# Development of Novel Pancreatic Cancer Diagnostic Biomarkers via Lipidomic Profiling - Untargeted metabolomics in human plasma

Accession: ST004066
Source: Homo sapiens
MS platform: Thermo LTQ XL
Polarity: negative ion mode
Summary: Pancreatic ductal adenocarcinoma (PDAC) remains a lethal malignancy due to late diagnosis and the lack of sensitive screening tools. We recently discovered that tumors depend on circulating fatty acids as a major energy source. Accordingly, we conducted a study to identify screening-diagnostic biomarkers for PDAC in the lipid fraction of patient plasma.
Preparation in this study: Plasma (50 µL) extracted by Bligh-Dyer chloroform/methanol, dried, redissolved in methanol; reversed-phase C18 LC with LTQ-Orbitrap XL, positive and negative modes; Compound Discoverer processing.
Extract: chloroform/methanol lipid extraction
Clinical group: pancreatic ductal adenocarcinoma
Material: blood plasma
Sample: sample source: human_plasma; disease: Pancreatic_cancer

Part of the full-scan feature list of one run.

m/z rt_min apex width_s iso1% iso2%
359.3 4.53 1.3e6 3 20 -
479.4 4.53 1.9e5 9 - -
313.3 4.54 4.6e5 6 - -
279.2 4.55 2.7e6 3 21 -
299.3 4.55 4.8e5 5 - -
341.3 4.55 4.6e5 10 - -
325.2 4.55 3.4e5 3 - -
315.2 4.55 3.2e5 3 - -
355.3 4.55 3.0e5 15 - -
493.4 4.55 1.4e5 10 - -
411.3 4.56 2.4e5 6 - -
329.2 4.59 6.3e5 3 25 -
480.3 4.59 2.4e5 3 - -
367.3 4.59 8.8e4 5 - -
568.4 4.60 7.9e5 6 29 -
479.3 4.63 8.6e4 4 - -
229.2 4.63 8.4e4 9 - -
215.2 4.65 5.8e4 3 - -
465.3 4.65 6.6e5 6 28 -
173.1 4.65 1.1e5 9 - -
187.1 4.65 7.8e4 5 - -
201.1 4.65 7.4e4 6 - -
243.2 4.65 7.4e4 9 - -
257.2 4.66 7.6e4 9 - -
187.1 4.67 7.6e4 9 - -
365.2 4.69 1.3e5 3 - -
299.3 4.76 5.1e5 7 20 -
363.3 4.76 2.0e5 2 - -
355.3 4.79 6.5e5 9 - -
305.2 4.79 4.6e5 3 - -
297.2 4.79 3.4e5 4 - -
313.3 4.79 3.3e5 10 - -
341.3 4.79 2.9e5 5 - -
353.3 4.79 2.3e5 10 - -
367.3 4.79 2.1e5 10 - -
381.3 4.79 2.0e5 10 - -
339.3 4.79 2.0e5 10 - -
507.4 4.79 1.6e5 3 - -
255.2 4.80 1.8e6 3 18 -
301.2 4.80 4.6e5 3 - -
325.3 4.83 2.6e5 6 - -
356.3 4.83 1.5e5 6 - -
181.0 4.83 1.5e5 6 - -
331.3 4.86 8.7e5 4 22 -
473.3 4.86 2.4e5 3 - -
281.2 4.87 6.7e6 5 19 -
327.3 4.87 1.2e6 5 20 -
563.5 4.87 3.8e5 4 - -
341.3 4.90 6.9e5 11 - -
369.3 4.90 5.4e5 11 - -
113.0 4.91 6.8e5 14 - -
297.2 4.91 4.2e5 3 - -
383.3 4.91 3.2e5 10 - -
397.4 4.91 2.3e5 4 - -
425.4 4.91 1.8e5 3 - -
317.2 4.91 2.9e5 2 - -
393.3 4.93 2.2e5 3 - -
285.2 4.94 7.6e4 3 - -
187.1 4.95 8.1e4 23 - -
257.2 4.95 7.2e4 15 - -
243.2 4.96 6.5e4 5 - -
173.1 4.97 8.7e4 13 - -
229.2 4.97 8.0e4 20 - -
201.1 4.97 5.9e4 5 - -
377.3 5.03 2.9e6 5 21 -
379.3 5.03 9.2e5 5 21 -
387.3 5.03 5.9e5 5 21 -
404.3 5.03 2.8e5 5 25 -
564.3 5.05 3.3e5 5 35 -
346.2 5.05 3.1e5 4 - -
103.0 5.06 5.7e4 11 - -
243.2 5.08 5.8e4 4 - -
447.4 5.14 7.2e4 5 - -
419.3 5.16 6.6e4 7 - -
139.0 5.16 5.1e4 10 - -
173.1 5.17 7.8e4 12 - -
391.3 5.17 6.6e4 7 - -
405.3 5.17 6.5e4 8 - -
433.3 5.17 5.1e4 7 - -
165.0 5.17 4.7e4 8 - -
250.1 5.25 4.9e4 11 - -
173.1 5.26 9.0e4 6 - -
229.2 5.26 7.4e4 9 - -
257.2 5.26 6.5e4 8 - -
187.1 5.26 6.3e4 13 - -
201.1 5.26 5.9e4 12 - -
215.2 5.26 5.1e4 11 - -
243.2 5.27 6.2e4 7 - -
271.2 5.28 5.7e4 14 - -
215.1 5.28 5.1e4 14 - -
397.4 5.32 1.5e5 7 - -
319.2 5.34 1.0e5 4 - -
283.3 5.35 5.3e5 5 20 -
329.3 5.35 1.3e5 4 - -
395.4 5.35 7.1e4 5 - -
367.3 5.35 6.6e4 5 - -
370.3 5.36 9.7e4 5 - -
409.4 5.36 6.3e4 7 - -
372.3 5.38 2.4e5 4 - -
369.3 5.38 2.3e5 10 - -
